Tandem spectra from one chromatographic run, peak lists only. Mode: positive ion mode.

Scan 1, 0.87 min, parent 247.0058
78.9977 : 40; 90.9033 : 97; 97.0094 : 64; 125.0013 : 161; 140.9975 : 156; 143.0131 : 541; 143.9837 : 412; 153.8947 : 260; 159.0082 : 999; 168.9175 : 255; 168.9924 : 219; 171.8793 : 40; 171.9068 : 267; 177.0191 : 39; 186.9284 : 570; 187.0025 : 572; 189.9132 : 80; 204.9397 : 80

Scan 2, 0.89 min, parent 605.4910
137.9218 : 94; 152.9485 : 565; 155.9339 : 184; 168.9612 : 110; 170.9581 : 999; 171.9603 : 73; 172.9534 : 95; 173.9464 : 68; 188.9680 : 219; 247.9316 : 67; 321.9251 : 101; 544.4988 : 70; 545.4884 : 800; 545.9885 : 230; 546.4956 : 62; 565.9586 : 91; 566.4835 : 103; 575.4964 : 216

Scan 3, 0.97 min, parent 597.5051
95.0111 : 61; 154.9867 : 174; 170.9584 : 211; 275.9333 : 68; 321.9296 : 122; 431.9457 : 64; 451.4896 : 113; 498.4865 : 171; 507.4961 : 97; 519.4937 : 290; 519.9876 : 114; 528.4943 : 999; 528.7313 : 115; 528.9991 : 390; 529.4985 : 211; 537.9974 : 61; 545.9865 : 95; 565.9645 : 247

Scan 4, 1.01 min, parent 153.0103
78.9967 : 361; 79.0203 : 267; 97.0082 : 999; 101.0154 : 309; 104.9964 : 198; 105.9178 : 72; 106.9750 : 163; 106.9935 : 84; 108.9910 : 340; 110.0206 : 103; 118.0200 : 99; 119.0240 : 74; 122.9743 : 113; 123.0085 : 198; 139.0027 : 109; 140.9806 : 558; 141.0178 : 645; 141.9916 : 94

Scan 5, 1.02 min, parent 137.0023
77.9872 : 351; 86.0009 : 134; 86.9938 : 539; 87.9299 : 33; 87.9919 : 84; 88.9916 : 67; 91.9703 : 39; 95.0090 : 999; 95.9986 : 407; 97.0518 : 39; 104.0161 : 375; 104.0370 : 42; 107.0015 : 54; 108.0220 : 76; 108.9944 : 51; 116.0060 : 80; 120.9659 : 40; 125.0128 : 80

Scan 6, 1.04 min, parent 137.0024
69.9531 : 82; 73.9810 : 40; 74.9744 : 51; 77.9886 : 141; 80.0143 : 44; 86.0035 : 400; 86.9925 : 823; 87.9971 : 84; 95.0094 : 999; 95.9992 : 530; 97.0064 : 144; 98.0718 : 44; 99.0069 : 44; 101.9984 : 38; 104.0154 : 584; 107.9968 : 102; 116.0038 : 85; 118.0133 : 46

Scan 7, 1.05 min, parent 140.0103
76.9559 : 67; 78.9940 : 279; 80.9918 : 162; 87.9191 : 85; 88.9924 : 110; 90.9784 : 127; 93.9877 : 86; 95.0282 : 66; 97.0068 : 999; 107.9599 : 68; 108.9695 : 63; 109.0028 : 128; 110.0083 : 75; 122.9472 : 72; 124.9654 : 377; 124.9967 : 91; 125.9746 : 62; 127.9489 : 65

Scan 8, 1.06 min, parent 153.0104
78.9942 : 304; 90.9560 : 104; 90.9792 : 148; 97.0081 : 999; 101.0159 : 272; 104.9968 : 223; 106.9739 : 109; 110.0199 : 161; 118.0154 : 171; 122.9704 : 163; 123.0106 : 141; 123.9777 : 96; 132.0164 : 172; 138.9531 : 112; 139.0009 : 258; 140.9785 : 255; 141.0163 : 201; 142.9965 : 160

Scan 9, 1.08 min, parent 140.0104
78.9941 : 162; 80.9931 : 545; 88.9877 : 639; 91.0510 : 82; 92.9759 : 77; 97.0080 : 999; 99.0046 : 760; 104.9586 : 123; 106.9530 : 86; 108.9640 : 206; 108.9895 : 118; 115.0172 : 104; 117.0099 : 78; 122.9655 : 88; 124.9666 : 269; 125.9700 : 234; 127.9053 : 89; 131.8634 : 198

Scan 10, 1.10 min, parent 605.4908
137.9226 : 137; 152.9479 : 640; 154.9412 : 50; 155.9362 : 220; 170.9592 : 999; 171.9603 : 157; 172.9561 : 86; 173.9437 : 122; 188.9378 : 56; 188.9675 : 70; 247.9286 : 55; 433.9539 : 85; 527.4734 : 72; 545.4907 : 679; 545.9878 : 282; 546.4871 : 90; 565.9518 : 63; 575.4907 : 161

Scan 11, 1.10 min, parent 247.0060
90.9037 : 159; 99.0032 : 49; 108.9129 : 95; 125.0008 : 261; 125.9659 : 41; 127.9938 : 45; 140.9971 : 220; 143.0131 : 423; 143.9841 : 453; 153.8943 : 286; 159.0079 : 999; 168.9180 : 227; 168.9926 : 430; 171.9061 : 295; 171.9808 : 44; 186.9290 : 547; 187.0034 : 517; 189.9175 : 225

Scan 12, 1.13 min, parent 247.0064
90.9063 : 50; 99.0063 : 42; 125.0026 : 212; 125.9743 : 73; 140.9966 : 131; 143.0122 : 301; 143.9827 : 186; 153.8947 : 176; 157.0142 : 52; 159.0073 : 999; 161.9957 : 53; 168.9167 : 268; 168.9919 : 167; 171.9057 : 308; 171.9799 : 45; 186.9293 : 327; 187.0017 : 406; 204.9392 : 132

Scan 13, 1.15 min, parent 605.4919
95.0102 : 60; 152.9471 : 428; 155.9348 : 258; 170.9572 : 999; 171.9600 : 63; 172.9481 : 63; 173.9456 : 110; 188.9669 : 142; 247.9277 : 120; 250.9114 : 54; 454.9315 : 71; 536.4808 : 117; 545.4880 : 822; 545.9877 : 201; 546.4868 : 140; 565.9628 : 90; 566.4895 : 94; 575.4814 : 144

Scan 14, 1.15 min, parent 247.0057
90.9026 : 200; 108.9109 : 89; 109.9794 : 37; 124.9890 : 80; 125.0008 : 79; 125.9709 : 131; 140.9977 : 199; 143.0114 : 487; 143.9819 : 250; 153.8950 : 220; 159.0074 : 999; 160.0087 : 37; 168.9171 : 159; 168.9918 : 302; 171.9056 : 294; 186.9282 : 515; 187.0016 : 649; 189.9142 : 128

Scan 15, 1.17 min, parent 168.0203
87.0210 : 134; 91.9869 : 149; 96.0257 : 102; 100.0008 : 772; 100.9907 : 467; 101.0062 : 417; 101.9974 : 916; 108.0172 : 999; 109.0091 : 253; 110.0105 : 151; 111.0017 : 317; 117.0212 : 149; 120.9810 : 151; 133.9882 : 114; 138.0193 : 377; 140.0029 : 115; 140.9971 : 94; 152.0008 : 225

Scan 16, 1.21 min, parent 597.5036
154.9837 : 164; 170.9617 : 166; 188.9695 : 55; 247.9302 : 56; 256.9692 : 62; 321.9284 : 66; 325.2518 : 65; 351.1280 : 78; 442.9839 : 81; 472.4864 : 92; 477.1426 : 55; 479.8252 : 60; 519.4960 : 356; 528.4951 : 999; 529.0114 : 103; 537.5054 : 225; 545.9709 : 193; 565.9658 : 112

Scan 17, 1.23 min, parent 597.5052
150.9453 : 59; 152.9513 : 110; 154.9875 : 61; 167.9482 : 56; 170.9458 : 71; 247.9305 : 57; 334.4071 : 64; 496.8803 : 54; 498.4863 : 83; 519.4877 : 249; 520.0253 : 90; 528.4982 : 999; 528.9935 : 167; 529.5031 : 59; 537.5016 : 200; 545.4890 : 118; 565.9572 : 72; 566.9583 : 100

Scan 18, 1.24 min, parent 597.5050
136.9759 : 105; 137.9247 : 76; 154.9856 : 173; 170.9578 : 142; 319.9401 : 73; 321.9286 : 71; 451.4869 : 109; 451.5229 : 118; 481.4931 : 66; 498.4976 : 171; 507.4998 : 72; 519.4935 : 186; 528.4368 : 60; 528.4955 : 999; 528.9988 : 283; 537.4907 : 102; 542.5264 : 60; 545.4940 : 77

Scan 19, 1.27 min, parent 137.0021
77.9873 : 257; 81.0865 : 58; 86.0049 : 44; 86.9922 : 480; 95.0094 : 999; 95.0478 : 52; 95.1144 : 25; 95.9988 : 579; 97.0058 : 29; 97.9951 : 27; 99.0065 : 33; 104.0140 : 254; 107.0022 : 49; 107.9926 : 44; 108.0132 : 43; 109.0041 : 49; 116.0057 : 246; 118.9471 : 32

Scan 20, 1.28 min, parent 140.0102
78.9924 : 131; 79.9827 : 239; 80.9908 : 132; 88.9835 : 114; 90.9886 : 198; 97.0060 : 999; 99.0007 : 529; 101.9935 : 167; 106.0060 : 191; 107.9655 : 145; 108.9625 : 110; 108.9844 : 175; 115.0366 : 125; 118.9983 : 146; 120.9944 : 95; 124.9676 : 96; 125.0009 : 81; 129.9660 : 103

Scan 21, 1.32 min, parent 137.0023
74.0081 : 42; 77.0009 : 60; 77.9880 : 140; 85.9838 : 44; 86.0016 : 208; 86.9929 : 410; 87.8776 : 45; 87.9316 : 45; 87.9969 : 48; 88.8807 : 47; 90.0021 : 51; 95.0085 : 999; 95.9975 : 427; 96.9963 : 68; 104.0151 : 390; 108.0140 : 62; 113.0169 : 46; 116.0043 : 150

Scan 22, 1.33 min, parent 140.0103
76.9615 : 66; 78.9584 : 100; 78.9798 : 47; 78.9945 : 136; 80.9915 : 80; 92.9761 : 51; 97.0089 : 999; 99.0018 : 306; 106.9547 : 58; 109.9770 : 69; 117.0142 : 119; 119.0153 : 193; 119.9951 : 83; 122.9720 : 59; 123.9777 : 84; 124.9649 : 385; 125.9599 : 60

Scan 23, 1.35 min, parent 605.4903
137.9218 : 129; 150.9547 : 117; 152.9479 : 527; 155.9367 : 199; 170.9590 : 910; 172.9546 : 129; 173.9446 : 85; 188.9665 : 109; 245.9384 : 83; 247.9337 : 126; 489.4856 : 97; 536.4888 : 125; 545.4893 : 999; 545.9885 : 286; 546.4868 : 114; 565.9582 : 146; 566.4886 : 117; 575.4866 : 217

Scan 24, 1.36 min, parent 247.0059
90.9024 : 94; 97.0094 : 67; 99.0046 : 56; 108.9145 : 48; 125.0014 : 140; 125.9711 : 59; 127.9878 : 60; 140.9969 : 140; 143.0135 : 229; 143.9841 : 219; 153.8931 : 157; 159.0074 : 999; 168.9182 : 127; 168.9921 : 202; 171.9053 : 171; 186.9285 : 383; 187.0027 : 434; 189.9137 : 127

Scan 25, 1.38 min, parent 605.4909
137.9240 : 118; 152.9491 : 498; 153.9466 : 114; 155.9347 : 184; 168.9618 : 65; 170.9582 : 978; 171.9632 : 56; 172.9573 : 60; 173.9450 : 126; 185.9511 : 69; 250.9146 : 53; 536.4808 : 81; 545.4888 : 999; 545.9892 : 185; 546.4899 : 130; 565.9678 : 110; 566.4746 : 74; 575.4925 : 225

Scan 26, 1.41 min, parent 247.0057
90.9034 : 138; 99.0021 : 70; 125.0005 : 242; 125.9751 : 96; 140.9993 : 238; 143.0125 : 580; 143.9811 : 324; 153.8936 : 216; 157.0168 : 88; 159.0081 : 999; 168.9191 : 105; 168.9919 : 404; 171.9067 : 392; 173.8996 : 60; 186.9279 : 652; 187.0023 : 645; 187.9321 : 63; 189.9129 : 96

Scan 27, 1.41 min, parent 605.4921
152.9484 : 410; 153.9402 : 71; 155.9362 : 107; 168.9642 : 100; 169.9630 : 56; 170.9585 : 999; 171.9609 : 110; 172.9530 : 64; 173.9434 : 126; 188.9696 : 98; 247.9312 : 80; 321.9292 : 65; 489.4836 : 123; 545.4859 : 697; 545.9892 : 171; 565.9699 : 95; 566.5048 : 82; 575.4929 : 129

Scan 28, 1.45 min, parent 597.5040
136.9747 : 85; 152.9509 : 99; 154.9898 : 85; 170.9551 : 182; 172.9976 : 66; 357.2309 : 65; 387.0029 : 61; 451.5091 : 73; 454.9451 : 93; 480.0219 : 59; 507.5013 : 79; 519.4922 : 216; 528.4967 : 999; 528.9915 : 179; 529.4979 : 79; 533.3831 : 67; 537.4950 : 225; 545.9427 : 69

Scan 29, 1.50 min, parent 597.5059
154.9864 : 196; 247.9381 : 180; 331.9785 : 108; 395.4823 : 234; 442.4842 : 126; 488.4881 : 102; 498.4890 : 159; 507.4979 : 137; 519.4877 : 413; 519.9993 : 182; 528.4996 : 999; 529.0094 : 410; 529.9965 : 94; 537.5074 : 202; 539.5095 : 130; 545.4904 : 108; 545.9462 : 178; 546.4869 : 91

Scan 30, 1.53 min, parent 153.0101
78.9965 : 386; 88.9912 : 88; 97.0071 : 999; 101.0156 : 119; 104.9943 : 271; 105.9193 : 96; 106.9781 : 114; 109.0101 : 254; 110.0196 : 128; 118.0168 : 106; 118.9870 : 101; 120.9931 : 157; 122.9705 : 219; 125.1072 : 94; 132.0168 : 114; 140.9822 : 157; 141.0161 : 436; 141.9881 : 127

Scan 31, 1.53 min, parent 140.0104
77.0109 : 73; 78.9605 : 185; 78.9961 : 294; 92.9607 : 103; 97.0070 : 999; 99.0019 : 221; 113.0155 : 76; 117.0191 : 76; 119.0138 : 162; 122.9680 : 114; 124.9626 : 179; 125.0042 : 65; 125.0300 : 63; 125.9561 : 42; 125.9767 : 187; 131.9982 : 98; 136.8453 : 60

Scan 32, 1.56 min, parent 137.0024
77.9884 : 106; 79.0186 : 40; 86.0010 : 368; 86.8674 : 38; 86.9924 : 595; 87.0205 : 61; 87.9316 : 38; 87.9935 : 91; 95.0087 : 910; 95.9994 : 999; 97.0054 : 98; 104.0153 : 632; 107.0006 : 39; 107.9902 : 41; 108.0120 : 43; 116.0084 : 109; 125.0107 : 114; 128.8697 : 48

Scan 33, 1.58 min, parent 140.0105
78.9959 : 189; 80.9919 : 94; 81.0573 : 53; 89.9853 : 25; 90.9951 : 84; 95.0290 : 53; 97.0089 : 999; 99.0023 : 300; 101.0054 : 133; 107.9481 : 61; 108.9916 : 49; 109.9779 : 150; 109.9997 : 69; 118.9923 : 62; 122.9716 : 61; 123.9791 : 158; 124.9624 : 335; 127.9886 : 46

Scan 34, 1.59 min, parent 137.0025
76.9960 : 57; 77.9868 : 117; 84.0656 : 49; 86.0031 : 189; 86.9923 : 800; 95.0091 : 792; 95.9991 : 999; 96.9918 : 38; 98.9861 : 45; 99.0024 : 82; 104.0153 : 417; 107.0020 : 41; 108.0069 : 40; 109.9859 : 55; 116.0052 : 193; 116.9735 : 60; 118.9492 : 42; 125.0040 : 45

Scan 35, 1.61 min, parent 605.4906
137.9233 : 63; 150.9532 : 147; 152.9473 : 737; 153.9450 : 58; 155.9368 : 206; 168.9625 : 56; 170.9564 : 985; 171.9595 : 64; 172.9530 : 53; 173.9451 : 125; 175.9896 : 54; 247.9334 : 129; 536.4931 : 91; 544.4919 : 100; 545.4878 : 999; 545.9856 : 212; 546.4874 : 95; 575.4946 : 184

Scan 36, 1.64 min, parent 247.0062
90.9024 : 53; 108.9144 : 89; 125.0015 : 185; 125.9720 : 73; 140.9948 : 79; 143.0114 : 652; 143.9840 : 221; 153.8953 : 219; 155.8938 : 30; 159.0071 : 999; 168.9184 : 222; 168.9933 : 356; 171.9068 : 289; 173.9038 : 45; 186.9293 : 450; 187.0016 : 601; 189.9133 : 84; 204.9409 : 34

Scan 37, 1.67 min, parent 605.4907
137.9232 : 165; 150.9521 : 76; 152.9477 : 440; 154.9420 : 100; 155.9347 : 264; 157.9284 : 101; 168.9618 : 119; 170.9575 : 999; 171.9581 : 90; 172.9563 : 120; 173.9463 : 123; 188.9708 : 198; 536.4877 : 111; 545.4871 : 919; 545.9987 : 215; 546.4945 : 81; 565.9626 : 78; 575.4953 : 218

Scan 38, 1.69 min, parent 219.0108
87.9071 : 42; 122.9850 : 39; 125.9701 : 45; 140.9982 : 255; 142.9763 : 80; 143.9325 : 135; 143.9841 : 350; 144.0573 : 45; 144.9743 : 46; 158.9574 : 60; 159.0071 : 999; 159.9975 : 54; 162.9824 : 41; 168.9670 : 50; 176.9817 : 41; 186.9333 : 31; 201.0082 : 101; 203.9881 : 60

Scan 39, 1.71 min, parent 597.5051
152.9512 : 57; 170.9596 : 160; 172.9947 : 113; 175.9855 : 89; 220.8911 : 56; 368.9826 : 65; 432.9228 : 64; 451.9875 : 57; 507.4987 : 142; 519.4926 : 316; 528.4984 : 999; 528.9929 : 182; 529.4874 : 84; 537.5062 : 180; 545.4843 : 83; 546.9681 : 68; 565.9510 : 119; 566.9568 : 100

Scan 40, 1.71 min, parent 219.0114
80.9949 : 30; 87.9095 : 42; 91.0551 : 31; 97.0056 : 25; 99.0015 : 61; 108.9956 : 40; 125.9727 : 40; 140.9979 : 143; 142.9769 : 28; 143.9314 : 31; 143.9834 : 512; 146.0829 : 28; 155.0833 : 29; 155.9781 : 33; 158.9525 : 105; 159.0076 : 999; 160.0099 : 33; 219.0085 : 51

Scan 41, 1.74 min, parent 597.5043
95.0094 : 68; 152.9440 : 80; 157.9384 : 67; 170.9575 : 68; 247.9326 : 78; 317.9450 : 71; 395.4829 : 75; 442.4792 : 63; 451.4951 : 176; 498.4977 : 59; 519.4996 : 158; 528.4973 : 999; 528.9939 : 236; 529.5018 : 160; 537.5106 : 109; 545.4813 : 111; 545.9618 : 89; 565.9620 : 153

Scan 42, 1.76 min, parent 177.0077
76.9961 : 69; 77.9993 : 46; 86.0030 : 384; 86.9951 : 143; 87.9973 : 61; 91.0516 : 54; 95.0090 : 999; 96.0055 : 345; 97.0044 : 111; 104.0144 : 578; 105.0138 : 90; 116.0061 : 150; 117.0031 : 213; 118.0008 : 152; 118.9928 : 85; 125.0128 : 69; 146.0072 : 71; 147.0065 : 83

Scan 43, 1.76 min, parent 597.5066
136.9809 : 86; 154.9863 : 131; 172.9998 : 91; 215.0668 : 50; 247.9342 : 43; 267.9604 : 47; 321.9402 : 52; 341.8782 : 54; 433.4892 : 44; 451.9960 : 54; 499.0052 : 52; 519.4885 : 232; 519.9856 : 125; 528.4998 : 999; 528.9955 : 137; 537.5027 : 123; 545.9990 : 62; 565.9747 : 111

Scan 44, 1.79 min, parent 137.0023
77.9885 : 248; 86.0037 : 280; 86.9916 : 946; 87.9283 : 105; 87.9918 : 77; 88.9757 : 44; 95.0096 : 999; 95.9991 : 729; 97.0021 : 87; 103.0937 : 42; 104.0143 : 404; 108.0085 : 37; 115.0213 : 38; 116.0085 : 176; 116.9070 : 41; 116.9922 : 43; 125.0112 : 61; 126.0051 : 79

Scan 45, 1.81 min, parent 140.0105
78.9935 : 281; 79.0194 : 64; 80.9976 : 120; 86.9932 : 119; 88.9925 : 283; 90.9751 : 95; 93.9794 : 100; 97.0072 : 999; 99.0023 : 313; 102.9913 : 101; 106.0091 : 113; 107.9473 : 119; 108.9877 : 132; 117.0107 : 80; 119.0154 : 118; 121.9878 : 76; 124.9670 : 255; 125.9698 : 59

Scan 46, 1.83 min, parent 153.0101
78.9962 : 226; 79.0203 : 153; 88.9920 : 93; 90.9799 : 84; 94.9746 : 34; 97.0080 : 999; 97.0809 : 33; 100.0043 : 33; 101.0124 : 102; 104.9795 : 35; 104.9947 : 94; 109.0120 : 59; 110.0190 : 180; 122.9689 : 108; 123.0093 : 117; 140.9803 : 231; 141.0166 : 209; 142.0002 : 41

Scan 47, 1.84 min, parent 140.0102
78.9954 : 162; 80.9888 : 117; 92.9878 : 94; 93.0562 : 77; 97.0080 : 999; 99.0039 : 750; 104.9573 : 63; 110.0073 : 49; 114.1002 : 69; 117.0129 : 122; 118.9977 : 130; 120.9384 : 68; 124.9649 : 85; 125.0090 : 100; 125.9563 : 92; 127.0075 : 59; 127.9542 : 72; 131.9931 : 61

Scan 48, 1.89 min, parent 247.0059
90.9034 : 185; 99.0047 : 65; 108.9117 : 73; 125.0011 : 219; 140.9978 : 175; 142.9798 : 59; 143.0113 : 442; 143.9823 : 489; 153.8950 : 188; 155.8921 : 58; 159.0074 : 999; 168.9179 : 361; 168.9939 : 489; 171.9038 : 410; 186.9286 : 908; 187.0026 : 768; 189.9162 : 157; 204.9364 : 68

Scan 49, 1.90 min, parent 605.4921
95.0075 : 78; 137.9235 : 145; 152.9492 : 341; 155.9354 : 317; 168.9626 : 73; 170.9572 : 999; 171.9602 : 87; 173.9481 : 145; 188.9673 : 361; 247.9340 : 108; 342.9302 : 71; 527.4668 : 68; 536.4763 : 81; 545.4901 : 800; 545.9952 : 304; 565.9587 : 105; 566.4858 : 287; 575.4893 : 154

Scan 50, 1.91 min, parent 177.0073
76.9977 : 78; 77.9871 : 58; 86.0027 : 290; 86.9930 : 156; 87.9965 : 90; 91.0536 : 65; 95.0087 : 999; 96.0075 : 388; 97.0038 : 127; 104.0147 : 499; 105.0120 : 118; 108.9955 : 65; 116.0060 : 243; 117.0033 : 188; 118.0011 : 71; 118.9952 : 48; 125.0114 : 139; 126.0085 : 40

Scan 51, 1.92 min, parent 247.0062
90.9011 : 134; 99.0032 : 69; 108.9124 : 147; 125.0003 : 155; 125.9720 : 95; 126.9252 : 73; 140.9979 : 230; 143.0128 : 430; 143.9845 : 383; 153.8946 : 231; 159.0074 : 999; 168.9189 : 232; 168.9929 : 339; 171.9044 : 380; 173.9032 : 65; 186.9295 : 707; 187.0026 : 606; 189.9136 : 105

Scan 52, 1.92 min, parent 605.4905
137.9273 : 136; 152.9477 : 456; 155.9350 : 194; 168.9625 : 82; 170.9584 : 999; 173.9428 : 74; 188.9661 : 106; 247.9285 : 98; 266.9422 : 77; 321.9303 : 121; 342.9141 : 59; 489.4784 : 85; 536.4827 : 68; 544.4938 : 62; 545.4894 : 595; 545.9962 : 80; 565.9713 : 109; 575.4866 : 237

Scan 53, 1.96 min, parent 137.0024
77.9872 : 411; 78.9936 : 31; 85.9410 : 35; 86.0037 : 314; 86.9919 : 789; 87.9962 : 55; 95.0102 : 999; 95.0616 : 56; 95.9985 : 688; 96.0963 : 42; 97.0074 : 83; 99.0030 : 30; 99.9966 : 55; 104.0138 : 360; 108.0098 : 37; 109.0072 : 35; 116.0067 : 239; 125.0106 : 60

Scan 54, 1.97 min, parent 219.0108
79.0121 : 47; 80.9920 : 24; 97.0116 : 32; 125.9727 : 35; 134.9564 : 24; 138.9399 : 21; 140.9970 : 117; 143.9284 : 33; 143.9824 : 160; 145.9751 : 23; 151.0442 : 22; 152.9656 : 40; 158.9568 : 94; 159.0084 : 999; 160.0112 : 67; 161.0145 : 22; 212.0220 : 21; 219.0135 : 78

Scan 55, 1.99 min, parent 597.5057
95.0107 : 78; 152.9478 : 92; 154.9852 : 152; 170.9587 : 186; 172.9987 : 258; 188.9676 : 92; 304.0046 : 84; 442.4906 : 84; 472.5036 : 76; 498.4955 : 172; 507.5059 : 287; 519.4968 : 290; 528.4949 : 999; 537.5113 : 141; 537.9980 : 116; 545.5076 : 134; 565.9559 : 239; 566.9478 : 91

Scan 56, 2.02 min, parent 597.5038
154.9845 : 90; 172.9986 : 120; 173.9509 : 73; 362.0685 : 69; 442.4973 : 62; 454.9307 : 99; 498.4868 : 76; 519.4990 : 278; 519.9922 : 75; 528.4975 : 999; 529.0047 : 269; 529.2620 : 79; 529.4963 : 166; 537.4972 : 176; 545.4874 : 89; 545.9578 : 122; 565.9756 : 77; 575.4973 : 73

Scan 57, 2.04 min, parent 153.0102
78.9961 : 283; 96.9858 : 59; 97.0074 : 999; 98.9811 : 61; 101.0150 : 234; 104.9946 : 222; 108.9899 : 77; 109.0131 : 143; 110.0188 : 328; 118.0146 : 199; 122.9629 : 69; 123.0089 : 216; 123.9781 : 85; 132.0143 : 52; 139.0049 : 100; 140.9822 : 368; 141.0177 : 363; 141.9875 : 114

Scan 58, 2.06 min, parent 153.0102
78.9962 : 265; 79.0208 : 89; 83.9926 : 58; 90.9809 : 56; 96.9049 : 51; 97.0074 : 999; 101.0131 : 188; 104.9943 : 84; 108.9908 : 148; 109.0114 : 57; 110.0195 : 366; 118.0183 : 223; 123.0067 : 196; 127.0032 : 68; 132.0180 : 78; 140.9804 : 65; 141.0165 : 189; 141.9889 : 145

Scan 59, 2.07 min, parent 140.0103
76.9922 : 102; 78.9956 : 147; 80.9924 : 280; 88.9946 : 110; 92.9930 : 102; 97.0074 : 999; 99.0033 : 924; 101.9929 : 222; 102.9875 : 80; 106.9515 : 114; 117.0168 : 114; 122.9721 : 80; 123.9755 : 235; 124.9644 : 392; 124.9935 : 179; 125.9735 : 222; 126.9758 : 68; 131.9968 : 100

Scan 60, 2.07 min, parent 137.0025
76.9969 : 59; 77.9864 : 423; 86.0011 : 237; 86.9927 : 739; 87.9280 : 47; 88.0000 : 42; 95.0094 : 999; 95.9979 : 799; 96.1245 : 44; 97.0076 : 70; 102.9499 : 65; 104.0139 : 743; 105.0040 : 141; 105.9471 : 66; 106.9999 : 108; 110.0102 : 47; 116.0057 : 213; 125.0125 : 110

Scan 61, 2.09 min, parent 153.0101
74.9408 : 49; 78.9956 : 343; 88.9921 : 44; 90.9475 : 46; 97.0074 : 999; 101.0135 : 203; 106.9740 : 44; 108.9915 : 154; 109.0108 : 158; 110.0211 : 99; 118.0149 : 149; 123.0091 : 226; 132.0156 : 72; 140.9804 : 190; 141.0160 : 405; 141.9857 : 140; 142.9924 : 48; 150.9668 : 82

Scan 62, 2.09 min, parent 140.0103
78.9919 : 317; 80.9906 : 344; 88.9615 : 102; 90.9856 : 77; 92.9918 : 97; 93.9864 : 96; 95.9991 : 142; 97.0081 : 811; 99.0033 : 999; 101.9958 : 193; 106.9560 : 96; 108.9930 : 83; 109.9757 : 193; 110.0057 : 199; 118.9974 : 85; 124.9647 : 595; 125.0023 : 85; 131.9978 : 92

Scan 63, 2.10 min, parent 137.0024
74.0095 : 36; 76.9970 : 43; 77.9860 : 389; 78.9927 : 104; 79.9620 : 51; 85.9517 : 37; 86.0040 : 372; 86.9927 : 626; 89.9970 : 75; 95.0086 : 999; 95.9984 : 572; 97.0018 : 75; 99.0077 : 35; 104.0153 : 418; 116.0040 : 147; 120.0012 : 34; 125.0135 : 123; 134.9785 : 36

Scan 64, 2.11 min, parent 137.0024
77.0001 : 66; 77.9866 : 332; 79.0179 : 45; 85.9861 : 35; 86.0032 : 264; 86.9933 : 725; 87.9292 : 39; 87.9892 : 36; 89.0056 : 35; 92.9847 : 41; 95.0084 : 958; 95.9985 : 999; 97.0065 : 98; 102.9532 : 107; 104.0146 : 407; 107.9922 : 76; 116.0079 : 54; 134.9844 : 59

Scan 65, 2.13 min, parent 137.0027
76.9989 : 90; 77.9858 : 192; 78.0111 : 110; 78.9998 : 53; 86.0020 : 233; 86.9923 : 595; 87.9260 : 45; 87.9970 : 39; 88.9910 : 75; 90.9854 : 61; 95.0092 : 999; 95.9985 : 721; 97.0039 : 118; 104.0149 : 502; 105.0133 : 43; 116.0054 : 314; 120.9623 : 52; 127.0116 : 60

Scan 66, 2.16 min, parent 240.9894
84.9576 : 999; 102.9698 : 453; 116.9687 : 64; 118.9814 : 52; 135.0585 : 75; 138.9891 : 75; 147.9518 : 52; 152.9957 : 183; 157.0007 : 58; 162.9765 : 355; 163.9616 : 53; 175.0732 : 70; 178.9635 : 50; 180.0193 : 51; 180.9865 : 618; 181.0779 : 81; 198.9959 : 212; 223.1228 : 76

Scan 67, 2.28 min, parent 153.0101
78.9954 : 472; 79.0198 : 247; 97.0076 : 999; 101.0129 : 338; 104.9961 : 149; 109.0119 : 174; 110.0196 : 361; 118.0148 : 77; 120.0218 : 62; 122.9361 : 54; 123.0065 : 112; 132.0131 : 159; 137.0245 : 75; 137.9230 : 108; 138.9998 : 123; 140.9785 : 200; 141.0161 : 565; 141.9900 : 129

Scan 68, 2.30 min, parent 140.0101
78.9949 : 187; 79.0124 : 105; 80.9918 : 211; 88.9920 : 224; 89.0089 : 70; 93.9723 : 82; 97.0078 : 999; 99.0035 : 443; 101.9881 : 130; 104.9591 : 143; 106.9511 : 59; 109.9852 : 100; 113.0163 : 59; 115.0203 : 95; 119.0136 : 138; 122.9863 : 66; 124.9663 : 417; 126.9804 : 68

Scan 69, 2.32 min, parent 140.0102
78.9972 : 433; 79.0186 : 230; 79.8875 : 104; 80.9938 : 98; 88.0018 : 202; 88.9958 : 198; 97.0066 : 423; 99.0033 : 999; 106.9764 : 100; 107.0039 : 114; 108.9719 : 100; 119.0145 : 98; 122.9685 : 168; 124.9634 : 415; 125.0024 : 163; 126.0015 : 107; 126.9812 : 98; 140.0097 : 130

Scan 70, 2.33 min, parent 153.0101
78.9959 : 235; 90.9334 : 46; 90.9451 : 63; 90.9777 : 114; 97.0081 : 999; 100.0058 : 47; 101.0140 : 207; 101.0842 : 44; 104.9950 : 215; 108.9915 : 165; 109.0109 : 220; 118.0172 : 249; 123.0070 : 210; 132.0147 : 159; 138.9971 : 72; 140.9845 : 147; 141.0135 : 148; 141.9655 : 54

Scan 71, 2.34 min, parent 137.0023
71.0000 : 38; 77.9865 : 161; 78.9902 : 48; 86.0034 : 223; 86.9918 : 376; 88.0015 : 46; 95.0094 : 999; 95.9987 : 589; 97.0048 : 110; 98.0039 : 46; 99.0402 : 24; 99.9778 : 31; 100.9391 : 30; 104.0142 : 402; 105.0038 : 27; 116.0061 : 142; 116.9999 : 57; 125.0133 : 65

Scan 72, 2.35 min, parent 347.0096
91.0544 : 310; 150.9546 : 149; 150.9851 : 379; 151.9585 : 96; 151.9886 : 90; 162.9867 : 280; 165.0013 : 214; 168.9952 : 340; 178.9810 : 231; 180.9963 : 999; 182.0002 : 131; 196.9924 : 296; 225.0041 : 269; 226.9850 : 147; 243.0109 : 193; 244.9924 : 266; 268.9976 : 124; 287.0050 : 707

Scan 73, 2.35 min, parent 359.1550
79.0200 : 999; 117.0707 : 103; 131.0863 : 232; 144.0930 : 275; 151.1129 : 91; 156.0934 : 125; 157.1027 : 302; 171.1196 : 250; 175.0766 : 120; 175.1167 : 131; 203.1074 : 876; 217.1241 : 329; 221.1149 : 153; 235.1354 : 93; 245.1175 : 217; 248.1246 : 106; 263.1371 : 95; 299.0012 : 94

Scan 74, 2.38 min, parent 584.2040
85.0275 : 318; 130.0558 : 206; 143.0048 : 284; 159.0442 : 367; 161.0128 : 205; 179.0248 : 200; 187.0333 : 213; 211.0276 : 406; 221.0332 : 341; 229.0379 : 999; 261.0425 : 199; 267.0545 : 490; 285.0648 : 228; 303.1167 : 272; 311.0668 : 499; 329.0670 : 439; 339.0754 : 383; 457.1124 : 462

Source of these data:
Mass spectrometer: Maxis II HD Bruker q-TOF
Run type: standard
Project: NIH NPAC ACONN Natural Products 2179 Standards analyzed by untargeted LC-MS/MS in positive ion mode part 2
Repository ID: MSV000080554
